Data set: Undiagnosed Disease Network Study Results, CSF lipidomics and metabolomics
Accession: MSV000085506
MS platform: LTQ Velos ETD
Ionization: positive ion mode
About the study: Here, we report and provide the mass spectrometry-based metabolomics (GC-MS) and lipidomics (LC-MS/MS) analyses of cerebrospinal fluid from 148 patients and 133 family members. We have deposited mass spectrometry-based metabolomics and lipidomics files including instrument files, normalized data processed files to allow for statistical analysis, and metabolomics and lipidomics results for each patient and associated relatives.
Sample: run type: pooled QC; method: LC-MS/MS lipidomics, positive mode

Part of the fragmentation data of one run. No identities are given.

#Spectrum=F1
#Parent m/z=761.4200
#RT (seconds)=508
peak	m/z	相対強度
1	702.4243	100
2	703.3806	32
3	701.5480	12
END

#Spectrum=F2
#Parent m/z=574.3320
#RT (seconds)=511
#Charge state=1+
peak	m/z	相対強度
1	344.2166	100
2	316.2233	19
3	174.0293	12
4	401.2588	6
END

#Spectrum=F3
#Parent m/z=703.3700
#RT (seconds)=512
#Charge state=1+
peak	m/z	相対強度
1	402.2134	100
2	403.2160	74
3	401.2105	58
4	245.0946	47
5	246.0979	32
6	241.0634	25
7	189.0318	21
8	242.0670	17
9	703.3745	13
10	247.0998	11
11	190.0354	9
12	243.0677	7
13	301.1565	4
14	302.1622	4
15	191.0404	3
16	321.8039	3
17	490.2538	3
18	421.9139	3
END

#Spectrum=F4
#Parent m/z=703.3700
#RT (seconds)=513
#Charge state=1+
peak	m/z	相対強度
1	402.2264	100
2	401.2743	73
3	403.2006	41
4	646.3383	7
5	647.3448	6
6	245.1145	4
END

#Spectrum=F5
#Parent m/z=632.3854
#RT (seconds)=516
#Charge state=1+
peak	m/z	相対強度
1	547.3918	100
2	574.4079	99
3	614.4213	86
4	555.4756	72
5	615.4102	62
6	572.2521	46
7	597.3762	34
8	541.3471	26
9	588.2603	24
10	596.3607	24
11	559.5272	23
12	575.2361	22
13	573.4727	19
14	502.3996	18
15	617.3074	15
16	589.0725	15
17	514.1961	14
18	184.1151	13
19	477.7710	12
20	490.3193	12
21	459.1606	12
22	534.4062	12
END

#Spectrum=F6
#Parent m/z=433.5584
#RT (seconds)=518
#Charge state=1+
peak	m/z	相対強度
1	133.0834	100
2	114.0665	4
END

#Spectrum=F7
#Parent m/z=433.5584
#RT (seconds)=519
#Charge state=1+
peak	m/z	相対強度
1	133.0931	100
2	114.1257	4
END

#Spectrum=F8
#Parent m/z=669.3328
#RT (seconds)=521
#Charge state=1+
peak	m/z	相対強度
1	369.1841	100
2	613.2714	91
3	557.2083	55
4	669.3348	41
5	313.1212	33
6	181.0267	18
7	283.1103	12
8	245.0948	8
9	501.1466	4
10	339.1729	3
11	227.0478	3
12	189.0318	3
END

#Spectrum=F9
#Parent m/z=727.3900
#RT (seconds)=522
peak	m/z	相対強度
1	669.2598	100
2	710.5472	49
3	671.3976	31
4	709.3261	30
5	667.4474	14
6	697.4764	7
7	718.7422	7
8	613.2729	6
9	670.0633	6
10	499.2857	5
11	695.5775	5
12	606.7183	5
13	642.1274	4
14	309.3136	4
15	427.2269	4
16	597.2960	4
17	507.3349	4
18	607.4969	4
19	692.2773	4
20	688.7540	3
21	645.1653	3
22	684.5571	3
END

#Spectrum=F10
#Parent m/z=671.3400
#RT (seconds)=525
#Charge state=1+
peak	m/z	相対強度
1	614.2747	100
2	370.1871	89
3	369.1840	63
4	615.2770	55
5	558.2120	54
6	671.3401	33
7	559.2143	27
8	371.1897	23
9	313.1211	23
10	181.0266	22
11	314.1245	22
12	557.2084	14
13	613.2706	11
14	283.1102	10
15	284.1139	8
16	245.0946	7
17	315.1271	5
18	182.0300	5
19	246.0979	5
20	189.0316	4
21	502.1494	3
22	227.0475	3
END

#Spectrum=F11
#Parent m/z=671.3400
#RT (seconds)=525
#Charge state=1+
peak	m/z	相対強度
1	614.4260	100
2	615.2634	37
3	613.6866	20
4	370.2363	5
5	558.2817	5
6	369.2614	4
END

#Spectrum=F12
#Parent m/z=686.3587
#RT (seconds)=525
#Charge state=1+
peak	m/z	相対強度
1	669.5049	100
2	668.5925	20
3	627.4288	13
4	626.5381	12
5	667.9153	9
6	609.5284	7
7	652.3607	7
8	641.6377	7
9	585.9261	6
10	651.6382	6
11	618.0977	6
12	431.2306	6
13	630.1926	6
14	496.4030	6
15	623.5165	5
16	387.0585	5
17	311.0809	5
18	255.2391	5
19	518.9561	4
20	549.5421	4
21	265.1352	4
22	657.1116	4
END
